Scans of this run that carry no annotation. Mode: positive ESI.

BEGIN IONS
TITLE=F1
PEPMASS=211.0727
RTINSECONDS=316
86.0659 161
98.0252 26
100.0417 7
110.0226 7
114.0520 38
125.0263 9
140.0944 8
143.9526 8
148.0637 10
150.9539 9
153.0143 9
154.0181 17
155.0988 16
167.0989 8
183.0836 44
183.9509 7
194.0401 7
211.0726 999
END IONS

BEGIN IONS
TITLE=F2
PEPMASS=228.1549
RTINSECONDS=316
86.0655 59
114.9994 46
125.0274 37
142.0436 37
145.9436 49
149.0561 37
153.0489 49
179.0370 41
181.0347 303
181.8855 46
181.9121 56
182.0554 45
193.0602 41
196.9385 37
210.9736 37
211.0411 97
224.9476 56
228.1556 999
END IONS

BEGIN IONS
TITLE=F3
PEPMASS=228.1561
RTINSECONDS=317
86.0657 161
100.9344 47
116.0315 32
116.9111 41
126.0295 51
136.0482 52
138.0424 51
143.0686 54
161.0767 37
164.0695 47
173.0522 54
176.9493 42
181.0365 239
182.0378 36
186.8975 46
203.9556 51
211.0453 66
228.1553 999
END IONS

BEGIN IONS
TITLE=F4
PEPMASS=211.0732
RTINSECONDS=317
86.0662 86
98.0264 49
98.0527 12
111.9905 14
114.0498 46
138.0793 25
140.0786 10
140.0936 14
143.9521 12
150.0615 14
153.0245 10
154.0214 112
154.0653 11
155.1040 23
183.0863 57
189.0225 12
192.0349 12
211.0741 999
END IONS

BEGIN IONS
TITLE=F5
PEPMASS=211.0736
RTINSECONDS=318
84.9298 15
86.0670 83
87.0685 16
98.0264 107
100.0375 21
114.0559 21
125.0296 14
127.0385 23
138.0810 61
153.0140 13
154.0217 95
155.0259 24
168.0878 14
181.0339 13
183.0889 81
189.0281 16
209.0541 14
211.0738 999
END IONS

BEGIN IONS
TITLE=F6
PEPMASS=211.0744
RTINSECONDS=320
83.0569 13
84.0596 12
86.0672 128
97.0322 11
98.0263 114
111.0199 13
114.0528 23
125.0253 13
125.9985 14
127.0432 15
138.0803 30
140.0814 14
154.0186 40
155.0965 38
161.9527 11
183.0838 36
184.0926 23
211.0738 999
END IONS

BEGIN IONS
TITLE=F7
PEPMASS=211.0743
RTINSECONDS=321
86.0666 290
96.0446 15
98.0276 86
114.0544 37
116.9706 20
124.0551 14
127.0074 16
138.0818 43
140.0983 22
154.0190 44
154.9892 20
155.0299 37
166.0666 13
167.1067 12
183.0867 51
185.1118 13
209.0568 16
211.0748 999
END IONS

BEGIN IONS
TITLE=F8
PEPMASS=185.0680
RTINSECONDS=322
86.0690 63
86.9908 100
112.0751 94
117.0158 75
125.9408 78
133.9678 66
138.0035 118
140.0607 247
146.0469 78
148.9073 109
155.9268 69
161.0118 106
161.9556 100
170.0117 87
173.0232 187
181.8921 72
183.0502 69
185.0683 999
END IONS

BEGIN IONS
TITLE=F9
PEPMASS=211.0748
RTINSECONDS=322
80.0205 22
84.0554 17
86.0674 142
87.0716 18
98.0269 91
99.0299 19
114.0526 39
128.0485 16
138.0297 20
138.0850 44
153.0192 20
154.0237 52
155.1075 15
168.0858 20
169.0301 17
183.0876 103
203.0752 20
211.0739 999
END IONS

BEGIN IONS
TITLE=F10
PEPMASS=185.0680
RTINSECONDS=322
78.9203 90
83.0506 90
86.0655 183
112.0734 129
114.9168 195
115.9625 105
127.8644 109
140.0617 137
143.0123 101
148.9109 250
149.0017 105
158.0859 137
158.9048 101
161.0199 90
163.8954 121
173.9232 98
182.0372 125
185.0653 999
END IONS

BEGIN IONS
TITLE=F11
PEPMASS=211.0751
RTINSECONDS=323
86.0677 184
97.0318 17
97.9577 17
98.0264 183
114.0519 36
127.0439 19
138.0810 67
139.0858 32
147.0590 19
151.0728 19
154.0212 90
155.1056 50
182.9602 16
183.0870 35
184.0865 19
200.9408 17
209.0759 25
211.0745 999
END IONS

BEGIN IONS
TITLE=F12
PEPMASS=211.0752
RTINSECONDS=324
86.0664 80
87.0713 13
88.9268 13
98.0262 113
111.0262 14
114.0506 25
138.0815 26
140.0947 23
153.0176 17
154.0271 15
155.0308 18
156.0420 14
166.0741 13
183.0934 137
184.0927 21
187.0103 17
194.0597 24
211.0748 999
END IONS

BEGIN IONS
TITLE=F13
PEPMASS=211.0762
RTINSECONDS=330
86.0673 164
94.0342 13
97.0319 15
98.0274 83
114.0534 34
122.0437 15
127.0463 19
138.0802 30
140.1019 18
154.0285 38
155.0278 18
155.1028 21
166.0677 23
167.1005 13
183.0910 64
184.0947 17
187.0126 18
211.0767 999
END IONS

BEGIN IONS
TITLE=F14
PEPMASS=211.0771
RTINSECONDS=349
86.0691 133
98.0291 58
111.9914 19
112.0379 17
121.0633 15
127.0250 14
138.0839 77
149.0535 18
153.0159 28
154.0250 56
155.1011 17
166.0708 14
169.0443 14
183.0927 72
183.8081 14
184.0951 17
194.0579 16
211.0774 999
END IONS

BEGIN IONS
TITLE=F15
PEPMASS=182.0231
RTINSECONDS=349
110.0365 89
117.0194 82
123.0536 62
126.0637 103
134.0372 79
135.0145 62
137.0322 124
138.0187 113
140.0237 113
149.0037 76
153.0465 45
153.0908 182
155.0689 148
156.0174 72
164.0183 302
182.0236 999
END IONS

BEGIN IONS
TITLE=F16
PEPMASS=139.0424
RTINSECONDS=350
109.0539 151
116.9340 69
121.0396 250
139.0421 999
END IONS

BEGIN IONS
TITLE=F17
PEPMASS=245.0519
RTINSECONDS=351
98.0271 149
100.0455 120
120.0430 312
130.0253 138
134.0443 94
154.0271 276
170.0977 94
179.9675 105
197.0678 98
203.9009 109
208.9397 94
214.9576 102
217.0764 167
218.0669 102
220.8361 91
230.8330 105
243.0353 131
245.0509 999
END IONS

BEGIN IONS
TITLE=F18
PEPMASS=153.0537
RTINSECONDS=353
99.9883 148
107.0268 91
120.9083 79
122.0423 79
123.0522 204
125.0643 53
135.0487 144
139.0316 72
141.9373 106
153.0530 999
END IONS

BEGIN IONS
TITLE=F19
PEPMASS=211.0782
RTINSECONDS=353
84.0551 17
86.0686 184
98.0280 149
114.0534 53
127.0461 20
138.0759 20
138.0961 38
139.0303 30
153.0194 39
154.0251 49
155.0286 20
155.1049 80
165.0862 19
183.0889 40
185.1085 17
194.0569 30
206.9919 20
211.0777 999
END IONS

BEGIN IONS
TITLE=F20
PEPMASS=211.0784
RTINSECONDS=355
86.0685 115
94.0318 20
98.0293 80
114.0523 43
138.0846 66
139.0406 17
140.1026 52
148.9689 17
153.0165 20
154.0237 77
154.9860 20
155.1051 34
165.0522 18
168.0846 22
173.9387 18
183.0956 87
187.0159 18
211.0786 999
END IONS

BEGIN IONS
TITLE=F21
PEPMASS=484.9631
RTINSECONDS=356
116.9842 19
175.9431 22
188.9720 19
206.9700 27
215.0745 20
223.9857 16
224.9875 34
225.9733 19
225.9932 23
226.9732 40
238.0959 18
270.9945 29
298.9646 17
299.9790 17
300.9709 42
361.9321 17
471.2508 18
484.9612 999
END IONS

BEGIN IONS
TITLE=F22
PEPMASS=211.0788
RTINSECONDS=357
85.0351 19
85.0734 18
86.0691 188
87.0708 25
95.0553 16
98.0289 135
113.9984 18
114.0538 72
119.0687 15
127.0414 36
130.9604 19
138.0839 93
153.0227 26
154.0274 40
166.9737 14
183.0942 35
194.0535 15
211.0801 999
END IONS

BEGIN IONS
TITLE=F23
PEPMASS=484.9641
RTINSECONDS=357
99.0947 23
150.0174 27
224.9738 57
275.0078 25
277.0578 26
283.0120 34
292.7500 30
299.0149 34
300.9694 32
301.9687 25
326.9856 24
329.9099 37
356.9489 36
387.0363 32
420.8580 31
453.4355 37
480.0486 36
484.9635 999
END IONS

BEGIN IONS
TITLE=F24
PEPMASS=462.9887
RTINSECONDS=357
110.0363 94
148.9921 99
168.0100 88
208.9428 138
214.9411 91
222.9990 242
224.9756 999
225.9726 114
226.9483 172
266.9106 86
268.9072 130
280.9683 187
298.9687 767
299.9657 203
300.9683 148
354.9345 88
354.9659 140
370.9965 112
END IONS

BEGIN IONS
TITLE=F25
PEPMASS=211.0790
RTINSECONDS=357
85.0219 15
86.0674 164
98.0280 92
114.0551 24
125.0398 18
126.0394 22
138.0850 70
153.0380 24
154.0276 80
155.0210 15
155.1044 21
162.0529 18
165.0504 18
168.0832 20
183.0954 18
194.0568 29
202.0054 19
211.0789 999
END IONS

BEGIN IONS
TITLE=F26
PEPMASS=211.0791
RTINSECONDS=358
86.0688 176
87.0551 18
98.0294 90
104.9995 20
114.0540 51
124.0353 15
137.0299 32
138.0847 126
141.0583 20
151.0671 19
153.0217 29
154.0272 82
167.1028 20
183.0939 49
184.0918 39
185.1055 15
195.0624 27
211.0791 999
END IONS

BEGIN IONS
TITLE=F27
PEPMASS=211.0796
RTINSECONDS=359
84.0523 14
86.0688 150
110.0251 37
111.9904 31
114.0147 13
114.0545 14
124.9211 16
127.0457 17
135.0751 17
138.0839 109
140.1142 13
151.0084 16
152.0894 15
154.0233 148
164.0207 15
166.0690 19
183.0896 54
211.0799 999
END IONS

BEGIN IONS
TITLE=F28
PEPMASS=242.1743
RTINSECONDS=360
120.0393 133
123.0545 65
124.0010 83
148.0265 42
154.0247 112
156.0488 70
172.0562 29
181.0413 73
197.0619 78
198.9390 117
217.0553 63
225.0626 81
239.8928 55
242.1741 999
END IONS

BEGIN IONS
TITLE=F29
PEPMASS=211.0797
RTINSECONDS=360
86.0692 149
87.0730 13
98.0306 87
99.0322 12
111.9865 12
113.0312 12
114.0564 63
115.0329 15
138.0893 45
140.0949 13
154.0261 87
164.0293 13
167.0089 16
168.0490 16
183.0936 96
189.0191 15
194.0544 27
211.0798 999
END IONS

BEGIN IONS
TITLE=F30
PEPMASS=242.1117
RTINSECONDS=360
84.0197 27
84.0544 99
85.0106 48
112.9974 37
113.0717 51
124.0399 42
135.9684 31
141.0587 104
142.0565 24
152.0976 37
169.0472 32
198.1016 26
201.9063 26
216.9778 33
224.1592 26
225.0890 272
226.1014 63
242.1132 999
END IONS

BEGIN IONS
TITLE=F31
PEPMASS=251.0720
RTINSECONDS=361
86.0683 354
110.0375 454
120.9997 96
122.0303 129
136.0337 100
136.0667 100
149.0626 133
164.0313 92
166.0113 212
178.0809 420
181.0473 100
197.0678 137
197.9686 121
198.0651 117
206.0199 125
211.0807 112
234.0488 108
251.0728 999
END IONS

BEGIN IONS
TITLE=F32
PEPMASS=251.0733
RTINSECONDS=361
107.0153 79
110.0380 362
111.0241 72
116.9518 40
120.9538 50
141.0434 65
156.0170 63
166.0110 72
178.0485 67
178.0793 81
180.0499 50
200.8957 43
211.0782 90
223.0878 146
224.0881 108
234.0493 130
235.0117 50
251.0745 999
END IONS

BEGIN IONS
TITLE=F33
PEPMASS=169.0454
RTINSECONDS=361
84.9318 148
95.0182 87
98.0318 76
113.0760 47
137.0695 105
141.0561 231
145.0139 101
151.0399 72
152.0211 112
152.0587 119
154.9698 87
167.0447 105
169.0458 999
END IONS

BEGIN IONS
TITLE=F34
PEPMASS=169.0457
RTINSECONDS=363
97.0671 97
102.9067 102
118.9271 49
127.0242 181
140.0768 84
141.0608 80
142.0605 80
148.9193 93
169.0444 999
END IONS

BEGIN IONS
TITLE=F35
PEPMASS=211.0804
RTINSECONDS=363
86.0696 205
87.0717 19
98.0325 27
114.0600 23
125.9522 13
126.0370 15
127.0446 13
136.0393 24
138.0170 17
138.0744 28
153.0114 13
154.0260 42
155.1001 22
171.0572 15
183.0939 134
184.0904 21
185.1080 13
211.0799 999
END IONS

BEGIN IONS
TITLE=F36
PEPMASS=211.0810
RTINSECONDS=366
86.0701 150
98.0305 101
114.0359 13
114.0581 54
115.0573 13
122.0346 10
125.0310 15
138.0858 11
153.0208 16
154.0273 138
155.0356 29
155.1152 14
166.0733 11
183.0944 96
184.0978 16
194.0204 12
194.0679 15
211.0813 999
END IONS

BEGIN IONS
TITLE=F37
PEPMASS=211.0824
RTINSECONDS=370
86.0708 122
98.0306 48
100.0460 28
113.0393 16
114.0569 16
138.0882 53
150.0846 16
152.0603 19
154.0280 88
155.1085 28
166.0667 25
167.1071 22
177.0053 23
183.0970 64
185.0150 21
195.0304 19
196.0205 23
211.0817 999
END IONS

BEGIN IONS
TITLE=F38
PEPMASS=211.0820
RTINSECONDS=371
86.0696 217
97.0320 24
98.0319 102
114.0570 88
116.9482 14
129.0607 12
138.0910 56
139.0485 19
141.0550 17
141.1074 22
153.0079 17
153.0299 22
154.0274 56
155.1113 53
156.0016 13
183.0950 52
194.0563 16
211.0818 999
END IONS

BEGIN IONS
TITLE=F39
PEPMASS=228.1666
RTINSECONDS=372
81.0431 113
84.0555 332
86.0702 172
115.0009 126
123.0145 76
148.0465 118
151.1051 80
156.0364 84
167.0163 80
181.0422 243
184.0543 113
189.9728 88
198.9820 147
199.1018 97
211.0484 239
211.8621 84
215.8568 134
228.1636 999
END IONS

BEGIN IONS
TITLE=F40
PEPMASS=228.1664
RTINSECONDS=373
83.0590 15
84.0578 30
86.0732 17
97.9621 16
100.0388 13
124.0517 15
125.0249 19
150.0944 14
153.0571 22
157.0490 18
181.0454 101
185.0681 13
209.0575 20
210.1618 25
211.0507 16
211.1655 31
212.0635 18
228.1664 999
END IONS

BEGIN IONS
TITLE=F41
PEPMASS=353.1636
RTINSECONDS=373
82.9950 68
84.9335 71
131.0490 213
132.0423 53
147.0422 59
149.0583 118
155.9846 71
216.8482 56
242.0534 102
271.0251 71
284.9993 68
306.9826 68
313.2112 93
323.9827 65
326.9935 65
331.1896 56
331.2149 74
353.1626 999
END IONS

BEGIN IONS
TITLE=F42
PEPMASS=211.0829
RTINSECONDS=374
80.9219 18
86.0692 143
87.0779 12
93.0417 30
98.0301 83
99.0374 19
100.0321 13
114.0586 39
127.0516 28
136.9780 25
138.0880 65
154.0293 48
155.1066 30
183.0966 58
186.0542 19
187.9717 16
192.0580 12
211.0835 999
END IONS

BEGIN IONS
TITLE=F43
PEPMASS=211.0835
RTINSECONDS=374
84.0533 15
86.0331 18
86.0719 213
98.0311 21
114.0580 35
121.0655 17
127.0422 15
138.0865 59
153.0192 23
154.0284 83
155.1088 27
156.1140 15
167.1070 31
168.0161 19
183.0953 31
189.0283 16
194.0635 25
211.0826 999
END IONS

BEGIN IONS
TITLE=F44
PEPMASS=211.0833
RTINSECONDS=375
81.0237 9
86.0701 302
87.0713 9
98.0303 138
107.0520 10
110.0409 14
114.0588 17
125.0332 9
138.0603 12
138.0879 21
140.1042 23
141.1104 18
154.0300 85
166.0618 11
183.0918 44
194.0267 10
196.9698 10
211.0836 999
END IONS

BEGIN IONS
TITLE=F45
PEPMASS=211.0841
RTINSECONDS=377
81.0462 30
86.0708 167
98.0318 105
111.0337 32
111.9979 29
114.0028 29
114.0253 37
114.0539 72
122.0306 21
124.0381 26
127.0491 21
138.0912 23
148.9673 21
154.0286 97
166.0705 23
183.0955 200
184.0925 51
211.0851 999
END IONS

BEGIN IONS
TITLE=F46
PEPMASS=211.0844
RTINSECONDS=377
83.0437 15
86.0688 116
98.0285 36
113.0374 16
123.0707 10
127.0541 17
137.0330 14
138.0844 28
140.1031 20
153.0235 27
154.0278 54
155.1067 14
164.0614 11
168.0052 12
183.0984 107
186.9336 13
209.0710 13
211.0841 999
END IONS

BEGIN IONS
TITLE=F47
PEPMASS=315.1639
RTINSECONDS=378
81.0461 112
93.0429 102
97.0440 80
97.0744 153
107.0680 86
110.0387 91
111.0860 102
121.0655 238
139.0704 482
149.0531 96
157.0750 166
167.0607 174
168.0556 75
185.0657 171
203.0703 999
241.1127 96
259.1183 193
310.9443 72
END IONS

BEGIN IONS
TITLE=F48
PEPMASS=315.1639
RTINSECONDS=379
81.0462 105
93.0421 119
95.0566 106
97.0363 41
97.0740 86
111.0850 53
121.0648 161
131.0457 74
139.0715 594
140.0748 38
157.0774 113
185.0640 203
203.0700 999
204.0739 109
213.1209 33
241.1090 71
259.1172 436
260.1209 99
END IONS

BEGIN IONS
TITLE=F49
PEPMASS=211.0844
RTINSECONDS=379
86.0520 21
86.0711 148
97.0356 28
98.0287 49
99.0343 21
99.0488 25
114.0635 79
115.0539 22
120.9360 22
136.0629 25
138.0877 50
150.0272 30
154.0297 142
155.1070 21
168.0635 35
183.1006 86
194.0680 25
211.0853 999
END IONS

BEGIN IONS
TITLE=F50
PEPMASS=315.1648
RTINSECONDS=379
81.0461 138
83.0254 48
93.0431 166
95.0586 117
97.0366 68
97.0738 63
121.0656 389
139.0721 546
140.0780 56
149.0549 66
157.0787 161
167.0564 110
185.0645 244
203.0708 999
204.0748 124
241.1101 44
259.1183 529
260.1214 89
END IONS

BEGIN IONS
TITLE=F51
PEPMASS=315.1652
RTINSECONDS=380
81.0461 60
93.0425 92
95.0586 33
97.0718 135
111.0843 67
121.0672 154
139.0719 552
140.0750 34
149.0557 59
157.0770 107
167.0591 71
185.0667 197
186.0657 31
203.0709 999
204.0739 204
213.1198 33
259.1173 446
260.1187 82
END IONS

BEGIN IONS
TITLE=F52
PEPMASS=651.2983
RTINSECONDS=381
147.0336 47
169.0853 51
170.0831 51
180.0283 60
244.0661 115
259.0091 54
261.1118 62
262.8114 64
281.1125 49
325.1903 115
337.1390 999
337.3477 49
338.1356 138
338.9725 60
437.9699 70
439.8415 74
628.9037 51
648.2823 54
END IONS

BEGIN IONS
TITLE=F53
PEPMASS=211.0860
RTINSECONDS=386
86.0710 182
98.0333 57
111.9941 16
113.0349 22
114.0580 69
125.0350 17
127.0490 15
138.0173 22
138.0887 29
153.0250 20
154.0288 57
155.1093 17
156.1226 19
165.0366 19
167.1145 18
183.1017 105
184.0985 39
211.0861 999
END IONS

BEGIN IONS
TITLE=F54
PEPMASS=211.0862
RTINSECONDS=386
86.0722 118
87.0758 17
98.0319 100
138.0883 24
153.0268 12
154.0301 64
166.0750 20
171.0475 16
172.1264 15
183.1012 67
184.1069 20
184.9404 19
185.1111 15
193.0857 18
194.0784 33
195.0315 13
208.9138 13
211.0872 999
END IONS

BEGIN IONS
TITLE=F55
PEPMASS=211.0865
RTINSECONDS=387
86.0728 130
98.0329 68
114.0598 9
116.0668 14
138.0908 27
150.0092 11
154.0313 28
155.1136 32
165.0908 12
168.0933 11
169.0511 17
183.0970 58
184.0969 14
185.1149 18
190.9032 12
194.0571 8
209.0677 23
211.0863 999
END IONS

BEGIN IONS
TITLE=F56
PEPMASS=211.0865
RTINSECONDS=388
82.0062 22
86.0708 199
98.0318 155
110.0234 15
114.0574 81
127.0460 34
137.0364 35
140.1004 21
154.0293 76
155.1162 19
156.1158 17
166.0749 15
183.0445 20
183.1018 18
184.0995 16
185.1081 22
194.0804 20
211.0875 999
END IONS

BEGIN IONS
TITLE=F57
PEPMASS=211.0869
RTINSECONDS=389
86.0489 18
86.0720 164
87.0746 22
98.0313 96
114.0567 32
136.0739 16
138.0892 103
148.9346 20
153.0275 20
154.0313 57
155.1249 17
166.8248 19
167.1051 21
169.0321 16
173.9837 17
183.1001 25
184.1042 22
211.0868 999
END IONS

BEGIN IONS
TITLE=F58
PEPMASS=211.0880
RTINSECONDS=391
84.0586 17
86.0729 90
98.0333 101
114.0512 17
138.0930 17
139.0012 16
149.9439 12
153.0224 12
154.0325 90
155.0377 14
155.1134 18
183.0817 15
183.0990 28
184.1008 14
192.0175 20
209.0472 14
209.0779 14
211.0880 999
END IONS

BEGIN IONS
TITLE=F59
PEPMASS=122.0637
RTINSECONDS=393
104.9177 101
105.0408 999
105.1308 47
106.0503 82
106.9818 60
122.0616 141
END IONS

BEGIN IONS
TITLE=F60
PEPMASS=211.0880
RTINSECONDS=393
84.0537 14
86.0731 180
96.0522 18
98.0338 128
100.0478 21
114.0616 79
125.0347 14
138.0907 16
154.0334 45
155.1111 55
164.0662 20
168.0910 22
177.0071 14
180.0298 22
183.0993 17
185.0648 23
185.1227 17
211.0878 999
END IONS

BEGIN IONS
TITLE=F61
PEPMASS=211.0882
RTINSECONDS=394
84.0578 24
86.0739 132
95.0600 20
98.0319 80
100.0482 19
109.0551 19
114.0515 28
114.0705 44
115.0635 17
138.0960 36
154.0304 82
155.0388 31
169.0483 24
180.0525 19
183.0993 77
183.1263 23
185.0217 26
211.0883 999
END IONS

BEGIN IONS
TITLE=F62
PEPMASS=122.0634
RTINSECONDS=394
79.9108 31
105.0404 999
105.1345 58
106.0485 66
122.0646 136
END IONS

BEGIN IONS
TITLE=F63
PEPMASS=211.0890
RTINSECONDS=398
86.0745 169
98.0088 26
98.0342 97
114.0595 22
137.0704 21
140.1031 46
151.0728 24
152.0648 21
153.0259 41
154.0326 89
155.1119 39
156.1358 20
167.1123 21
169.0320 20
183.0993 65
184.1090 35
185.1203 33
211.0901 999
END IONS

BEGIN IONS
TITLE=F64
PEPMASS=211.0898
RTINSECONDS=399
86.0739 113
97.0389 25
98.0334 117
134.8522 15
138.0916 41
148.9692 19
153.0297 35
154.0351 80
155.1146 12
164.0188 14
167.1110 15
183.1086 21
184.1070 18
185.1151 19
194.0771 26
195.0679 15
199.9956 15
211.0901 999
END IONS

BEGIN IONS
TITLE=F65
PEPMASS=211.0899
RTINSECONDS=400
86.0731 209
98.0357 148
98.0901 20
110.0293 21
114.0603 42
128.0547 48
138.0926 151
140.0348 23
152.0333 21
153.0153 23
154.0374 39
183.1053 76
184.1065 39
185.1194 29
193.0568 20
194.0681 45
209.0701 37
211.0899 999
END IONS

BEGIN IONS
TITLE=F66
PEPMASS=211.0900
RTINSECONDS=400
86.0737 111
87.0760 36
98.0292 26
113.0442 12
138.0922 26
139.1136 22
153.0257 31
154.0387 19
155.1138 34
156.0382 13
165.0955 15
166.0853 13
167.1089 15
169.0368 17
183.1016 97
184.1107 13
209.0762 23
211.0911 999
END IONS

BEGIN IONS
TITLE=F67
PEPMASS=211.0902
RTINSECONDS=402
83.0233 17
86.0730 211
87.0770 22
98.0362 52
109.0624 17
114.0595 17
115.0640 42
138.0959 18
150.0260 23
151.0019 22
153.0218 24
154.0054 27
154.0314 30
155.0377 20
155.1154 20
171.0687 16
183.1021 101
211.0900 999
END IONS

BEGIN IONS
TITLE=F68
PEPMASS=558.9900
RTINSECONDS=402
101.0450 23
223.0094 57
225.0045 89
225.9861 61
226.9895 33
227.9760 33
285.9453 22
286.9335 26
298.9924 54
354.9751 55
355.9865 26
356.9832 61
357.9875 40
360.1089 47
373.0071 48
374.0122 31
375.0130 29
558.9901 999
END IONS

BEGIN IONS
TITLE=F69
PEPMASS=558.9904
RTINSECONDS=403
120.0489 96
208.9783 75
224.9915 73
226.9831 146
243.0561 96
267.0054 70
280.0536 62
285.9546 86
354.9502 75
354.9926 120
356.9796 94
357.9727 86
360.1125 86
442.9131 83
455.1613 70
516.0144 78
527.1657 70
558.9925 999
END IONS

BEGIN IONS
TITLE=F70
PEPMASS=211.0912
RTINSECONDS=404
86.0741 168
98.0342 113
114.0342 12
114.0667 26
137.0389 18
137.0676 11
138.0921 50
140.1081 20
145.0400 19
154.0330 100
155.1183 45
183.0029 16
183.1015 86
189.0351 14
193.0807 15
211.0911 999
END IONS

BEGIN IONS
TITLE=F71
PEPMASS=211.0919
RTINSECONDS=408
86.0735 81
98.0336 126
110.0359 26
127.0493 12
139.0929 15
143.0711 9
154.0347 18
155.1163 11
183.1024 90
184.1106 13
185.1097 14
194.0631 13
207.8660 17
209.0773 17
211.0924 999
END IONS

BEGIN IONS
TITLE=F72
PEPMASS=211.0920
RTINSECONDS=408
86.0750 100
87.0782 20
93.0143 18
98.0338 111
114.0634 58
126.0488 15
127.0552 12
138.0953 23
139.0860 14
153.0255 46
154.0356 79
155.1131 34
167.0460 23
183.1042 62
189.0398 16
194.2471 12
211.0914 999
END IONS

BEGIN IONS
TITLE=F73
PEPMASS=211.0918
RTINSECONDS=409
86.0739 212
87.0777 25
98.0349 83
111.9986 14
127.0494 22
127.0929 29
138.0951 19
139.0985 26
153.0161 31
154.0372 100
155.1165 17
167.1193 14
171.0684 27
183.1056 88
184.0314 25
185.1159 16
209.1511 15
211.0918 999
END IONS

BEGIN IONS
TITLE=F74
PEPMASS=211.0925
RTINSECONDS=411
86.0746 120
96.9088 15
98.0350 45
99.0326 12
114.0627 35
126.0602 10
138.0940 18
154.0329 31
155.0368 11
155.1148 15
156.1183 10
166.0837 13
169.0541 13
183.1059 35
192.0686 11
194.1084 10
195.0763 13
211.0928 999
END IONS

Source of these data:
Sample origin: Escherichia coli
Acquired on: maXis 4G
Study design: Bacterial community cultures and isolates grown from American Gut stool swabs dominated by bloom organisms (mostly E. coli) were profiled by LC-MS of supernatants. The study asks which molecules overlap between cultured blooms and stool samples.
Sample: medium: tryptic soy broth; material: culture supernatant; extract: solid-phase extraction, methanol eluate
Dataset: AMG Bloom Attack
